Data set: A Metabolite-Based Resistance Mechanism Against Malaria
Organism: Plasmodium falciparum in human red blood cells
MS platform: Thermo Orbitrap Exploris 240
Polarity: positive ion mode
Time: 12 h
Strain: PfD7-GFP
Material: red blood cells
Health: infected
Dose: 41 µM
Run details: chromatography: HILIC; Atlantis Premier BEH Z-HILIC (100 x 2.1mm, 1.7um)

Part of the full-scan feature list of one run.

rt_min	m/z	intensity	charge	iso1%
13.05	896.7028	8.0e4	1	85
13.05	506.9959	7.0e4	-	-
13.06	295.0774	2.8e5	-	-
13.06	757.4518	1.9e5	-	-
13.06	757.5520	1.8e5	-	-
13.06	256.1752	1.2e5	-	-
13.06	797.4228	1.2e5	-	-
13.06	759.4516	1.2e5	-	-
13.06	896.6449	1.1e5	-	-
13.06	567.1656	1.0e5	-	-
13.06	893.2944	9.8e4	-	-
13.06	796.1576	9.6e4	-	-
13.06	840.5560	7.3e4	-	-
13.06	799.6330	6.8e4	-	-
13.08	116.0704	5.2e5	-	-
13.08	158.0922	4.9e5	-	-
13.08	890.4698	2.2e5	-	-
13.08	757.3508	1.8e5	-	-
13.08	797.3172	1.8e5	-	-
13.08	757.5014	1.7e5	-	-
13.08	213.0745	1.5e5	-	-
13.08	857.5691	1.3e5	-	-
13.08	857.2684	1.3e5	-	-
13.08	182.1359	1.2e5	-	-
13.08	857.4690	1.0e5	-	-
13.08	796.7891	9.7e4	-	-
13.08	292.1976	9.5e4	-	-
13.08	893.2347	9.3e4	-	-
13.08	246.1809	7.9e4	-	-
13.08	799.4221	7.9e4	-	-
13.08	371.2121	7.2e4	-	-
13.08	329.0152	7.0e4	-	-
13.08	186.2213	6.7e4	-	-
13.08	890.3498	6.7e4	-	-
13.09	130.0973	5.9e5	-	-
13.09	197.1006	4.8e5	-	-
13.09	180.1354	4.5e5	-	-
13.09	841.1108	3.8e5	-	-
13.09	797.2115	3.6e5	-	-
13.09	157.1082	2.9e5	-	-
13.09	757.3009	2.7e5	-	-
13.09	112.0868	2.7e5	-	-
13.09	891.0596	2.0e5	-	-
13.09	896.4105	1.8e5	-	-
13.09	447.2070	1.7e5	-	-
13.09	840.4990	1.6e5	2	66
13.09	355.2503	1.4e5	-	-
13.09	375.2233	1.4e5	-	-
13.09	852.1386	1.2e5	-	-
13.09	840.6092	1.1e5	-	-
13.09	358.1845	1.1e5	-	-
13.09	469.1888	8.4e4	-	-
13.09	799.1047	6.6e4	-	-
13.11	70.0650	5.5e5	-	-
13.11	129.1133	2.5e5	-	-
13.11	188.1754	2.0e5	-	-
13.11	721.1917	1.8e5	-	-
13.11	841.6115	1.6e5	-	-
13.11	840.4438	1.0e5	-	-
13.11	799.1573	1.0e5	-	-
13.11	449.1554	9.5e4	-	-
13.11	779.6992	7.9e4	-	-
13.11	839.4981	7.6e4	-	-
13.11	721.3833	6.8e4	-	-
13.12	799.3691	1.5e5	-	-
13.12	757.1005	1.1e5	-	-
13.12	888.0550	7.6e4	-	-
13.12	188.1153	7.2e4	-	-
13.14	843.8327	1.3e5	-	-
13.15	127.0976	2.6e5	-	-
13.20	430.8611	1.3e5	-	-
13.20	188.9573	8.2e4	-	-
13.22	249.0714	1.1e5	-	-
13.22	218.9839	9.5e4	-	-
13.22	190.9570	8.7e4	-	-
13.22	293.9069	7.6e4	-	-
13.23	236.9567	9.8e4	-	-
13.25	194.1172	4.2e5	-	-
13.25	332.8843	7.2e4	-	-
13.25	840.2207	6.6e4	-	-
13.26	308.0637	1.6e5	-	-
13.26	248.0873	6.6e4	-	-
13.26	273.1383	6.6e4	-	-
13.28	147.1126	4.5e5	-	-
13.28	373.9109	6.6e4	-	-
13.29	896.2913	9.4e4	-	-
13.31	279.0929	7.4e4	-	-
13.33	846.7758	1.2e5	-	-
13.33	358.0293	1.0e5	-	-
13.33	799.5802	7.5e4	-	-
13.33	275.9341	6.9e4	-	-
13.34	796.7894	7.4e4	-	-
13.34	798.1578	7.2e4	-	-
13.34	891.2360	6.7e4	-	-
13.36	757.5514	1.3e5	1	33
13.36	757.5016	1.2e5	-	-
13.36	841.8341	7.5e4	-	-
13.37	89.0973	2.5e5	-	-
13.39	169.0945	1.2e5	-	-
13.39	799.1586	1.0e5	-	-
13.39	846.9436	8.3e4	-	-
13.39	779.5176	7.5e4	-	-
13.40	335.0733	7.3e4	-	-
13.42	136.1062	1.5e5	-	-
13.42	846.8315	1.1e5	-	-
13.42	213.0979	9.0e4	-	-
13.43	846.8882	1.1e5	-	-
13.46	86.0962	1.7e5	-	-
13.48	103.1228	1.4e5	-	-
13.48	759.2502	1.2e5	-	-
13.48	896.3515	1.1e5	-	-
13.48	721.4308	9.0e4	-	-
13.48	891.9972	8.3e4	-	-
13.48	850.3374	8.3e4	-	-
13.50	838.8317	1.3e5	-	-
13.51	375.3212	1.7e5	1	25
13.51	262.1394	1.2e5	-	-
13.51	891.2948	7.4e4	-	-
13.53	205.1180	1.9e5	-	-
13.53	846.9989	6.8e4	-	-
13.54	241.0309	6.8e4	-	-
13.56	349.2077	1.4e5	-	-
13.57	887.2340	6.8e4	-	-
13.60	721.3343	1.2e5	-	-
13.60	364.0649	6.8e4	-	-
13.62	337.1713	5.1e5	1	14
13.62	185.0764	4.5e5	-	-
13.62	857.5690	8.9e4	-	-
13.62	511.0956	7.5e4	-	-
13.62	184.0773	6.7e4	-	-
13.63	313.0291	1.1e5	-	-
13.63	794.7346	1.1e5	-	-
13.63	891.7648	7.7e4	-	-
13.65	896.5866	1.4e5	-	-
13.65	887.4073	9.3e4	-	-
13.65	892.1762	9.2e4	-	-
13.65	799.1045	8.8e4	-	-
13.65	261.0366	8.7e4	-	-
13.65	893.2951	7.0e4	-	-
13.65	892.0562	6.8e4	-	-
13.67	273.0367	2.0e5	-	-
13.67	838.8314	1.1e5	-	-
13.67	796.7369	1.1e5	-	-
13.67	896.7611	9.5e4	-	-
13.67	889.5853	7.7e4	-	-
13.67	892.1182	7.4e4	-	-
13.67	798.3170	6.7e4	-	-
13.68	219.0050	2.0e5	-	-
13.68	74.0947	1.2e5	-	-
13.68	374.3008	1.1e5	-	-
13.68	191.1023	6.9e4	-	-
13.68	852.3055	6.6e4	-	-
13.70	796.8953	4.7e5	-	-
13.70	237.0154	1.8e5	-	-
13.70	840.3320	1.1e5	-	-
13.71	759.5523	1.2e5	-	-
13.71	799.0534	1.2e5	-	-
13.71	838.7200	1.2e5	-	-
13.71	842.3876	9.2e4	-	-
13.71	840.5553	9.2e4	-	-
13.71	243.0262	7.9e4	-	-
13.71	794.8411	7.0e4	-	-
13.73	842.6660	1.7e5	-	-
13.73	796.3155	1.4e5	-	-
13.73	857.2687	1.2e5	-	-
13.73	842.2781	1.2e5	-	-
13.73	891.4704	9.6e4	-	-
13.73	802.3666	7.9e4	-	-
13.73	794.9982	7.5e4	-	-
13.73	797.9461	6.9e4	-	-
13.73	794.1559	6.6e4	-	-
13.74	129.1384	3.1e5	-	-
13.74	889.7614	1.8e5	-	-
13.74	896.4092	1.4e5	-	-
13.74	357.2162	1.3e5	-	-
13.74	891.6456	1.1e5	-	-
13.74	146.1608	1.0e5	-	-
13.74	316.1628	9.9e4	-	-
13.74	112.1119	9.8e4	-	-
13.74	218.1860	9.0e4	-	-
13.74	857.3679	7.6e4	-	-
13.74	800.2077	7.6e4	-	-
13.74	893.0570	7.5e4	-	-
13.74	798.5787	7.1e4	-	-
13.76	846.8862	1.2e5	-	-
13.76	203.2227	1.2e5	-	-
13.76	138.1138	1.1e5	-	-
13.76	265.1867	9.1e4	-	-
13.76	721.5252	8.7e4	-	-
13.76	892.2929	8.2e4	-	-
13.76	757.0014	7.5e4	-	-
13.76	892.2356	7.2e4	-	-
13.76	794.6841	7.0e4	-	-
13.77	757.2513	3.6e5	-	-
13.77	757.0504	1.9e5	-	-
13.77	147.1620	1.8e5	-	-
13.77	134.0940	1.2e5	-	-
13.77	843.1634	1.1e5	-	-
13.77	850.2248	9.4e4	-	-
13.77	321.1063	8.8e4	-	-
